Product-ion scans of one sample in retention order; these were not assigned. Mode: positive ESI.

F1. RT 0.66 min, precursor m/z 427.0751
97.0278|77
98.9772|86
110.9734|190
124.9899|113
140.9854|87
158.9950|149
170.9967|277
177.0085|107
182.0236|72
185.0127|211
189.0065|75
194.9995|134
201.0059|378
203.0186|75
219.0180|155
237.0258|99
255.0423|92
261.0269|678
262.0306|127
279.0381|999
280.0409|64
321.0534|155

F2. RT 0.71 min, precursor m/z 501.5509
98.9741|795
128.9843|487
167.0269|279
177.0070|437
182.0318|524
183.0092|383
189.0083|495
191.0376|275
194.9961|325
200.0421|316
203.0249|470
219.0156|291
248.9523|300
261.0005|308
261.0277|724
279.0383|999
282.9607|370
352.0259|337
365.1070|570
415.9705|283
424.0694|279
478.0807|279

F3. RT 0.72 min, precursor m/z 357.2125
57.8944|79
76.9437|90
84.0809|375
123.9313|103
129.1022|999
130.1046|155
155.0220|97
167.0141|78
167.0378|78
174.9676|97
177.0087|88
191.0383|146
195.1135|141
222.1237|123
223.1062|129
234.1402|88
240.1317|274
243.0598|80
256.1701|199
258.1421|151
265.9632|94
319.0180|88

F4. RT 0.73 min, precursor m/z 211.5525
86.1010|134
97.0270|287
98.9752|999
99.9801|159
110.9738|901
111.9810|119
116.9850|159
124.9920|191
125.0202|115
128.0236|178
128.9867|244
133.9800|160
136.9902|169
138.9610|135
143.0024|230
161.0157|120
168.9752|111
170.0805|117
176.9775|245
183.0031|126
185.0128|145
201.0067|240

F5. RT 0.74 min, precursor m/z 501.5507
91.0414|235
102.0813|191
127.0129|221
138.0571|207
140.9911|207
143.0045|191
160.0216|197
170.9987|456
191.0421|213
194.9993|306
198.9913|248
201.0056|510
202.0138|194
203.0222|243
207.0224|257
219.0191|227
261.0261|729
279.0410|821
291.9932|197
297.9403|199
328.8817|210
365.1081|999

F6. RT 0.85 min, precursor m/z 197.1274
106.9899|137
109.0553|89
110.0706|125
112.9887|157
115.0412|96
116.9315|89
116.9681|85
117.9786|90
120.9524|309
124.9969|92
136.9337|82
138.9621|339
154.0722|118
156.9610|447
158.9751|82
161.9965|84
174.9752|999
175.9738|132
176.9478|89
176.9803|370
193.0005|85
197.1243|116

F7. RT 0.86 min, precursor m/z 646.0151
97.0279|58
147.0078|61
210.1591|60
233.1496|63
273.9518|77
274.0307|66
287.9379|59
291.9625|54
300.0060|54
327.9522|57
339.0090|64
365.1066|71
370.9440|54
373.1564|53
402.3960|63
412.3983|52
428.8806|67
434.9410|52
450.4574|58
456.8463|61
540.1918|72
644.0102|999

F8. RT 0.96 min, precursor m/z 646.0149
189.1235|59
267.0373|62
272.9196|72
301.9302|61
302.0442|61
351.8879|62
352.9104|87
355.9004|61
365.1028|121
399.3592|83
411.9140|70
427.9507|64
438.9424|71
442.0632|107
466.7610|64
491.1824|103
494.7530|65
510.7895|82
513.0158|83
622.0226|83
624.8044|61
644.0098|999

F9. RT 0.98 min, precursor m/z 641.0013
114.9730|143
220.2806|157
261.0296|179
279.0387|157
352.0594|143
363.0272|152
365.1405|162
395.1200|160
396.8486|162
400.2853|143
405.9968|148
407.1311|160
411.9140|157
427.8561|148
467.7965|167
477.2943|186
482.9261|150
514.8093|145
540.0035|189
556.0941|143
602.0240|999
610.1686|143

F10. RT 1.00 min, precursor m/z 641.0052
167.0140|257
280.0524|237
317.9962|241
321.1019|237
332.8663|273
376.0612|349
377.8597|265
386.7915|317
392.0400|269
399.8401|233
411.2205|281
411.4704|305
426.9069|245
428.8527|610
431.0363|273
455.9898|333
485.8969|245
518.0121|321
572.7646|281
602.0136|999
603.0231|349
612.2770|273

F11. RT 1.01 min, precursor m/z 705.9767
186.0769|69
204.0857|104
272.0566|83
298.9911|63
331.9858|69
353.9755|69
364.1871|66
365.1052|501
369.0246|65
405.9848|65
429.9640|71
482.7820|66
522.8235|69
532.3020|95
556.6615|65
602.0232|237
622.0399|67
644.0050|999
645.0139|113
657.1318|92
685.9707|64
705.9752|155

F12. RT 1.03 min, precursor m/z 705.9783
206.9983|71
312.9511|84
340.0090|84
362.1033|80
365.1046|329
366.1049|89
386.4085|79
445.8958|71
490.3591|70
495.0715|89
501.8707|75
508.2904|84
516.9635|71
562.2520|81
582.0237|93
585.0805|92
601.9474|72
602.0188|237
644.0087|999
645.0154|134
685.9683|119
705.9821|255

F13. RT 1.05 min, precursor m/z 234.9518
49.9191|120
84.9589|125
85.0290|111
110.9777|113
123.0124|122
144.8897|125
162.0397|116
168.9781|179
171.0119|129
174.9827|122
180.9173|265
186.9416|127
192.9343|116
193.9435|120
198.9299|251
203.9154|122
205.9472|116
206.9355|111
209.9549|113
212.9709|115
216.9405|294
234.9509|999

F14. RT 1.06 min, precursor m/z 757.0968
129.0553|46
136.0732|130
137.0802|83
144.0702|44
188.0236|46
279.0455|64
424.8519|54
432.8751|62
462.2243|45
495.8947|46
496.9887|62
519.4431|47
519.8146|48
531.0006|53
553.4117|49
622.0345|63
643.5062|43
644.0098|999
644.1154|81
645.0127|187
645.9987|61
675.7133|47

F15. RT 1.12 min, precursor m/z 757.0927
136.0732|202
138.0665|29
148.8210|30
323.0392|35
365.1021|40
394.0305|37
404.4325|34
405.9730|32
464.1195|30
479.0686|28
483.2848|33
499.2202|33
507.8201|34
557.7599|28
582.6982|29
622.0231|35
631.9405|28
637.7705|28
644.0099|999
644.1367|34
645.0139|186
659.7386|28

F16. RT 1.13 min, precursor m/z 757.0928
124.0532|36
136.0735|239
136.0998|34
136.9010|40
137.0755|35
317.9183|36
320.9773|34
333.3635|45
365.1035|34
386.0180|32
432.8254|33
435.0516|32
482.0575|36
483.4420|37
494.8195|37
497.4097|32
512.0530|32
591.5849|32
622.0211|55
644.0095|999
645.0109|196
646.0179|41

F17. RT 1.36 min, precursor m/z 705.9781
365.1075|132
373.9709|44
404.8081|50
413.7720|53
417.8742|48
427.4451|66
446.8765|50
449.8417|55
451.8550|52
529.3206|46
536.7416|47
582.0090|112
596.7645|53
602.0189|112
603.0271|52
605.9385|48
644.0073|999
645.0072|199
680.9938|45
685.9730|73
687.7750|55
705.9736|273

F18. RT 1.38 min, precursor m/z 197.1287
100.9377|122
106.9968|157
108.0694|117
109.9561|136
116.9744|131
120.9531|309
122.9525|120
126.0782|114
134.9434|119
136.9755|145
138.9561|438
140.9567|143
143.0484|126
148.9641|187
156.9685|770
157.9699|107
158.9721|290
169.1299|119
174.9775|999
176.9785|222
182.9529|129
192.9855|107

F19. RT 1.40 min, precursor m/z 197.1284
64.9987|94
78.9850|208
106.9913|159
107.9930|91
120.9531|360
121.0733|108
122.9485|93
124.1120|104
129.0237|95
130.9706|90
138.9572|262
140.9544|126
152.9561|93
154.9824|97
156.9689|477
157.9662|108
158.9696|145
173.9673|121
174.9753|999
175.9792|102
176.9798|128
192.9978|93

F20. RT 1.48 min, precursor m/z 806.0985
52.9324|36
64.9154|39
184.8452|34
185.0791|900
185.1967|40
186.0800|102
399.4110|34
416.0153|41
427.4001|34
445.8329|35
525.3676|33
548.8243|35
578.7365|35
591.3577|34
602.7672|34
619.7765|34
622.0313|48
644.0103|999
645.0060|160
646.0135|72
709.6807|33
740.1052|37

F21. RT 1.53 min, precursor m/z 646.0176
115.0903|64
221.9270|81
315.9507|106
361.0491|59
365.1210|104
369.0782|82
381.0194|62
437.8812|60
448.2537|69
452.7767|77
464.7748|81
466.7954|73
472.8621|79
474.8569|66
495.9034|66
530.7760|60
532.7746|67
533.8167|62
564.9372|64
570.8253|64
624.0049|65
644.0085|999

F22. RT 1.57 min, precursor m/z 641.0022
170.0643|247
199.1154|255
247.1708|227
291.9693|235
390.9662|239
395.4203|255
398.3865|345
418.8174|227
449.1631|266
454.0295|247
471.1172|278
477.3204|255
479.9761|227
483.7346|286
490.8036|450
520.0001|341
524.3153|231
527.8077|243
602.0242|999
603.0222|302
610.4780|243
622.0301|294

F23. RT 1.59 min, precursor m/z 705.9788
84.9135|95
225.9816|75
257.9873|67
365.1067|81
366.1039|63
370.0601|63
396.9396|62
414.3787|70
415.9826|98
456.9950|73
500.0552|67
566.8237|77
582.0114|73
602.0168|195
603.0276|132
613.0985|63
644.0111|999
644.0788|85
644.1885|75
645.0165|271
657.9625|65
705.9860|183

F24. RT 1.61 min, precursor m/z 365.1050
134.9404|74
145.0069|94
158.9948|73
160.9332|101
170.9989|77
175.0438|84
189.0115|79
191.0397|74
209.9661|85
214.0267|114
219.0932|83
292.3601|91
297.8614|92
301.8647|82
305.0862|113
305.8627|110
306.0859|78
307.9912|84
312.1953|77
347.0970|128
355.9530|76
365.1070|999

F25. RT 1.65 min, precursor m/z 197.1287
69.9190|132
98.0626|205
98.9742|126
99.9853|117
102.9770|128
105.0041|119
116.9295|220
120.9512|323
121.0777|141
122.9520|203
125.1136|132
138.9589|636
140.9558|136
141.1362|121
152.9524|125
154.0748|123
156.9660|524
167.0629|130
168.9645|207
174.9738|999
175.9729|280
176.9804|156

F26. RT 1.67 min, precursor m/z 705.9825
86.9070|49
169.1375|56
189.0197|48
196.9279|50
359.2534|48
366.9121|48
370.8981|56
427.3464|47
464.9075|51
483.2495|47
493.3391|51
514.8680|52
539.4067|51
582.0151|92
585.5131|50
598.2026|50
602.0208|166
640.8360|48
642.2256|51
644.0078|999
645.0106|100
705.9780|309

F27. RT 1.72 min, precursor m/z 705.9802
191.9526|57
365.1299|59
467.3497|53
467.9042|53
469.9015|55
474.8137|58
475.7628|59
479.9125|54
489.7738|54
500.8514|57
532.4489|54
547.8142|54
559.7097|58
591.1014|54
602.0210|152
603.0258|82
604.0438|87
622.0276|62
644.0095|999
645.0115|286
646.0106|53
705.9816|158

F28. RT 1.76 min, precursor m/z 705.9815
84.9098|53
88.9763|69
138.0571|65
393.8330|59
464.5477|66
464.8776|54
482.8651|59
497.9816|62
506.8259|54
582.0648|60
587.7521|56
602.0178|239
606.2910|63
610.9350|84
622.0279|78
644.0104|999
645.0161|261
646.0173|68
658.0035|54
665.4590|60
688.0045|86
705.9835|215

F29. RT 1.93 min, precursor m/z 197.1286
50.0020|154
92.0551|126
100.0728|105
106.9901|133
116.9316|157
118.9197|163
125.0224|101
136.9568|105
137.0778|107
138.9547|319
140.9601|205
141.9639|105
144.0226|103
154.0735|173
156.9632|844
158.9773|214
165.0750|110
170.9602|177
174.9767|999
175.9692|258
176.9809|248
192.9868|171

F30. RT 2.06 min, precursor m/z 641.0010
283.0409|358
303.3411|414
364.8625|437
372.9144|358
374.9385|551
378.9616|528
433.9797|346
444.9852|392
446.8659|465
453.8854|392
466.9928|403
471.8121|414
479.1200|352
496.4566|369
500.2018|346
501.3273|437
542.7820|420
574.2545|380
592.7938|369
602.0204|999
603.0244|715
637.9788|420

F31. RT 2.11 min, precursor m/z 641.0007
160.1222|491
185.9441|355
227.9312|333
287.9548|431
308.9513|360
315.1667|344
316.9372|349
358.0299|371
388.2511|328
408.9639|415
411.4180|371
434.2863|371
444.3652|366
467.3453|399
468.7989|344
471.3129|377
488.8283|410
518.0099|480
562.0134|508
602.0244|999
602.1180|377
603.0202|426

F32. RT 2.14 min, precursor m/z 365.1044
83.9290|81
138.0243|96
151.0945|85
151.9828|100
198.0174|95
225.1397|86
226.0384|88
240.9013|96
260.9588|125
275.1507|85
307.2869|84
307.8552|96
317.1106|84
318.7800|98
321.1767|91
329.8882|141
333.9116|102
339.8697|88
339.9247|86
346.8090|82
347.0952|144
365.1046|999

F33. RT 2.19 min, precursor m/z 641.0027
130.9978|213
250.9291|232
272.8770|315
281.0780|239
358.2520|239
370.9709|254
393.8843|235
394.8989|239
443.0963|254
443.8623|228
446.8650|235
452.3750|216
454.0211|243
481.1195|216
486.1117|216
488.7976|224
497.4628|243
520.7440|277
521.9786|251
540.9984|277
602.0178|999
603.0294|315

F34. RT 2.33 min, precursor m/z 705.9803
84.9594|60
97.0847|55
167.0320|55
354.8511|50
365.1071|180
375.0172|49
388.9211|54
411.9301|54
418.9353|53
420.8347|50
444.4738|54
518.1885|60
520.8254|53
524.9846|52
552.7054|50
602.0266|132
604.0154|59
622.0256|64
644.0090|999
645.0122|125
646.0261|64
705.9761|117

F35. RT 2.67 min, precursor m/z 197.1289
84.0165|83
106.9901|81
116.9746|81
120.9532|343
121.9564|125
124.1150|93
125.0046|100
131.9232|85
138.0681|115
138.9591|174
140.9537|93
141.0133|79
153.0701|78
154.0730|222
156.9684|468
157.9610|108
169.0833|91
174.9736|999
175.9765|119
176.9707|137
178.0257|72
178.9472|82

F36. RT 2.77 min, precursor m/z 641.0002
84.0912|333
97.0632|275
260.1087|280
279.0280|302
287.9685|298
296.8709|284
310.9919|369
312.0023|284
345.9842|338
370.8562|302
373.9750|280
426.8579|293
427.8359|377
442.2182|293
446.8732|302
449.6649|333
480.0085|351
490.2492|280
540.3724|320
567.7759|311
602.0176|999
622.0410|329

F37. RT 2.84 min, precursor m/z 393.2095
100.9736|160
106.0005|113
131.0479|110
149.0234|158
163.0331|113
200.0479|134
216.0920|136
258.9142|118
264.9075|113
269.9309|116
288.0022|128
293.8815|110
295.1927|165
300.1078|184
301.9097|120
313.1409|115
322.9283|116
325.8749|118
331.2079|131
354.8840|192
373.9672|147
393.2097|999

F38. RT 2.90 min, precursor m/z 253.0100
80.0557|123
111.9768|119
115.9583|103
139.0891|116
157.0663|103
158.9248|130
164.9449|101
170.9581|136
171.9630|158
174.9722|117
182.9045|198
188.1490|101
195.0413|116
198.9339|639
200.9140|106
216.9392|340
218.9360|109
233.1103|111
233.9399|109
234.9509|999
236.9495|152
242.9224|122

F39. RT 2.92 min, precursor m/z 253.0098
98.9853|109
102.0512|112
116.9596|125
117.9981|103
170.9554|115
193.9213|103
198.9320|359
200.9308|242
202.9824|103
206.2155|122
212.9203|103
212.9406|134
216.7780|108
216.9431|384
217.9415|165
229.9404|109
233.9308|111
234.9074|115
234.9516|999
235.9500|258
236.9553|228
242.9204|108

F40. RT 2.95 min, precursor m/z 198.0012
83.0572|96
86.1028|95
98.0646|103
106.9908|95
110.0728|126
120.9524|178
121.0624|99
124.9869|95
138.9579|239
139.9625|109
140.9579|234
153.0721|163
155.0295|90
156.9657|562
157.9600|100
158.9658|327
174.9742|999
175.9721|112
176.9795|426
186.9539|97
192.9835|143
194.9870|169

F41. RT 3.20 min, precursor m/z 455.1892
157.0632|82
202.9515|84
215.1392|80
235.9751|94
239.0880|999
240.0881|236
252.1588|79
291.1787|86
292.9112|79
294.8775|80
314.8494|76
335.8326|86
340.8932|82
351.3515|96
354.2863|112
358.8318|108
360.8702|108
399.3596|88
404.3326|81
413.2469|77
434.3530|88
452.5148|85

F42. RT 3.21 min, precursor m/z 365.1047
122.9088|70
143.1150|73
185.0399|90
188.9241|156
193.9435|74
195.0413|69
202.1084|69
240.9322|70
246.9772|73
265.1373|84
290.8395|89
294.8467|78
295.2086|78
299.0050|69
316.8347|74
318.8831|73
322.0467|75
325.9037|78
336.8633|77
347.0939|123
356.8613|66
365.1035|999

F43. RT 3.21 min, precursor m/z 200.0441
78.9885|102
88.9838|98
106.9929|106
107.0480|97
114.9603|117
116.9338|106
119.9996|103
120.9519|208
123.0124|116
134.9402|102
138.9616|269
152.0623|111
152.9524|149
153.0656|111
156.9640|195
157.9638|261
158.9704|163
173.9751|125
174.9748|999
175.0255|98
176.9760|380
194.9959|200

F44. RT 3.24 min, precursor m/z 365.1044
102.0974|99
110.0729|86
148.0074|88
167.0707|85
183.9867|83
185.0420|118
188.0209|84
200.9937|83
203.0535|84
209.9461|150
214.0153|111
231.0420|83
255.0490|80
260.1152|90
279.9329|84
289.8607|81
303.0749|88
336.3975|81
336.6928|116
341.2328|191
347.0904|86
365.1052|999

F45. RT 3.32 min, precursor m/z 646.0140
175.1202|64
198.0063|63
211.1549|62
212.9493|63
288.1473|68
302.9952|63
358.1945|83
366.8971|62
414.8121|65
421.0867|66
433.9428|63
441.1988|64
445.8079|103
467.3155|82
482.7780|64
483.7481|73
487.8116|67
492.9863|70
531.8530|62
598.8207|62
625.9333|61
644.0130|999

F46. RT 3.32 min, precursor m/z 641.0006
141.1008|210
238.1143|217
253.1699|217
279.0356|214
336.1750|220
388.3454|220
389.1880|214
430.4467|224
446.9376|265
447.5009|220
459.8299|265
475.2081|214
478.1245|245
482.7693|269
484.0148|262
495.8062|220
500.3046|231
527.2953|241
544.8547|217
602.0192|999
603.0189|258
637.9684|234

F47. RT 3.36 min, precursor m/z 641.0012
89.0570|287
168.0614|325
228.0124|291
300.8297|275
339.0349|279
377.9102|287
401.8661|308
408.3998|316
419.9291|308
437.8357|291
447.3369|337
455.9823|279
463.8156|308
502.1426|266
518.0215|470
519.0163|291
519.9870|370
545.8435|279
580.9578|275
582.0198|404
596.8766|266
602.0190|999

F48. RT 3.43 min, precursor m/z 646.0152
86.0992|64
87.0944|62
121.0209|53
132.1012|53
218.1000|52
318.9330|54
320.6677|55
341.9657|59
360.8756|55
361.8770|58
405.0724|55
406.8507|57
426.0082|53
456.3922|61
466.8430|54
522.7830|51
543.7780|52
557.8539|56
568.7569|51
590.8215|59
644.0096|999
646.0167|105

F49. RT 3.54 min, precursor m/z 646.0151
181.1318|78
242.1186|84
274.9399|84
304.9430|72
306.9701|78
309.1087|78
342.9257|92
362.8192|91
364.9274|80
365.0945|113
413.8787|74
465.3708|91
477.8377|83
479.9823|80
509.0841|90
517.5375|81
526.6396|83
539.9935|83
571.1105|73
593.7579|73
598.0280|77
644.0131|999

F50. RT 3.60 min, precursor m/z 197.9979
65.0965|123
94.9440|166
106.0653|118
107.0530|125
115.0540|145
120.9522|285
137.0080|139
138.9547|476
139.9516|155
140.9586|202
146.9981|134
154.0750|116
154.9502|123
155.0848|148
156.9617|676
157.9630|173
157.9679|118
158.9662|114
174.9732|999
175.9696|298
176.9799|692
192.9835|173

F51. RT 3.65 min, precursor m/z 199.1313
116.9337|96
120.9536|152
126.1340|112
132.8885|107
134.9443|162
137.0755|83
138.9520|260
140.9595|171
150.9675|103
152.9524|137
154.0804|96
156.9620|590
157.9662|112
158.9676|130
174.9750|999
175.9730|223
176.9832|236
177.9806|103
182.0988|83
189.0416|99
193.0116|103
194.9877|117

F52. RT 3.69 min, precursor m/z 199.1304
45.0588|135
98.9741|188
113.9628|147
120.9494|170
122.9480|187
134.9421|138
138.9540|787
140.9580|206
152.9548|169
154.0718|183
155.0789|165
156.9635|678
157.9605|170
158.9677|170
161.0044|133
165.0699|239
174.9753|999
176.9783|549
177.0589|133
188.9323|142
192.9830|325
194.9867|192

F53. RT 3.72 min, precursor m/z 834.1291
213.1100|999
214.1120|118
403.2660|20
496.8203|22
596.8133|21
622.0298|21
644.0097|597
644.1226|35
645.0123|96
646.0191|26
656.4240|20
663.7169|22

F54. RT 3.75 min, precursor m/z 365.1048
98.0272|109
98.9722|101
141.0204|105
164.9652|97
168.1386|92
184.0704|92
191.0531|92
226.0594|98
228.8716|112
231.1175|115
247.9403|134
257.1357|103
264.8492|100
288.7245|114
288.7786|100
289.1131|175
291.8981|94
293.1357|103
299.0015|135
327.2292|106
330.9000|108
365.1033|999

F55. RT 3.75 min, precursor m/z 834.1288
114.0435|71
167.0757|56
183.1455|55
211.1401|56
213.1086|999
213.1707|66
214.1134|145
238.1326|56
251.1307|53
257.1707|62
295.1368|74
439.1967|59
458.0157|54
476.3570|57
532.0500|57
563.8181|53
602.7574|56
633.2402|63
644.0087|788
645.0225|108
645.4439|54
646.1815|67

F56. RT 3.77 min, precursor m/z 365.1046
84.0803|114
144.9304|111
151.0971|103
161.0013|105
181.9889|127
183.0121|103
189.0362|161
200.0451|147
203.0562|108
209.0426|109
237.0817|105
250.8001|122
250.9197|111
275.1509|103
297.0010|112
305.0899|116
321.8826|105
324.2085|119
328.8819|185
335.8871|103
347.0941|105
365.1039|999

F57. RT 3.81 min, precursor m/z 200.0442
84.9612|117
85.9535|88
122.9495|104
125.0092|101
125.9890|103
128.0299|100
128.9899|100
130.9524|93
134.9428|166
138.9549|197
154.9602|101
155.0072|107
156.9678|190
157.9608|84
158.9706|232
166.0778|94
174.9722|999
176.9453|104
176.9771|290
178.9181|87
188.9707|138
192.9820|209

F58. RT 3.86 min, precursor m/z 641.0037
172.0717|299
177.9861|308
285.0414|299
307.9881|285
350.9951|303
365.1039|317
371.3849|285
412.1567|290
424.1560|348
436.0160|290
439.8139|299
452.8576|321
455.9891|290
491.9808|326
513.4399|290
515.7712|352
537.8758|294
549.0903|366
602.0189|999
603.0336|357
622.0294|317
637.9717|303

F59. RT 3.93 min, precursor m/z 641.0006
144.0773|357
153.9079|323
166.0624|328
221.1165|319
355.4201|333
388.4159|343
396.8551|343
415.3022|343
420.7972|348
421.8907|319
426.1108|328
456.8170|376
463.9226|323
468.8251|314
477.7552|314
493.2821|333
503.2792|362
529.2849|372
583.0068|328
598.3782|328
602.0168|999
638.0065|376

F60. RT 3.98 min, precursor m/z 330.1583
65.0372|104
137.0383|85
155.0383|486
156.0459|84
164.9295|90
173.0477|999
174.0552|117
191.0588|779
192.0612|112
209.0692|601
210.0761|85
230.9438|97
232.0795|97
233.0778|109
233.9091|84
240.9292|90
290.8919|121
295.1984|108
295.9160|96
298.8778|104
300.9089|88
307.1361|117

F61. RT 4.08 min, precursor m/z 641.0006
201.9671|336
244.1612|302
254.1386|356
280.0326|307
295.1198|326
372.3813|376
382.4022|317
424.0410|440
457.7010|326
465.1479|341
471.2988|386
471.7736|331
475.8235|326
487.4890|366
507.8156|307
514.0342|371
541.7687|336
546.7261|321
582.0286|574
588.3645|361
602.0250|999
622.0276|480

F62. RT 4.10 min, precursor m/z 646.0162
153.0778|80
187.0818|85
189.0772|86
282.9675|104
295.9502|91
311.9355|80
365.1021|81
372.1627|91
396.8092|84
417.9475|81
419.1106|94
428.3047|86
440.8397|110
441.8378|81
442.4982|104
446.8558|85
462.9340|78
472.8233|78
485.8226|80
601.5331|103
644.0085|999
646.0144|90

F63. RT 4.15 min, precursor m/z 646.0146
227.1008|88
242.9235|85
309.9131|88
337.8464|99
343.3419|105
355.1960|89
372.8687|89
373.8405|86
375.8726|114
396.9242|97
411.1563|100
424.1557|100
430.1375|97
434.8917|96
448.9066|97
471.5665|106
502.2540|103
577.1693|90
579.2964|88
584.8116|96
622.0294|137
644.0081|999

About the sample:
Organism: Homo sapiens
Mass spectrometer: maXis
Preparation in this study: Breast milk extracted with different solvents; C18 reversed-phase UHPLC, Bruker maXis Impact, positive mode LC-MS/MS.
Dilution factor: 1
Material: breast milk
Method: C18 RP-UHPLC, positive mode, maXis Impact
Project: Breast Milk metabolomics - Solvent Screen
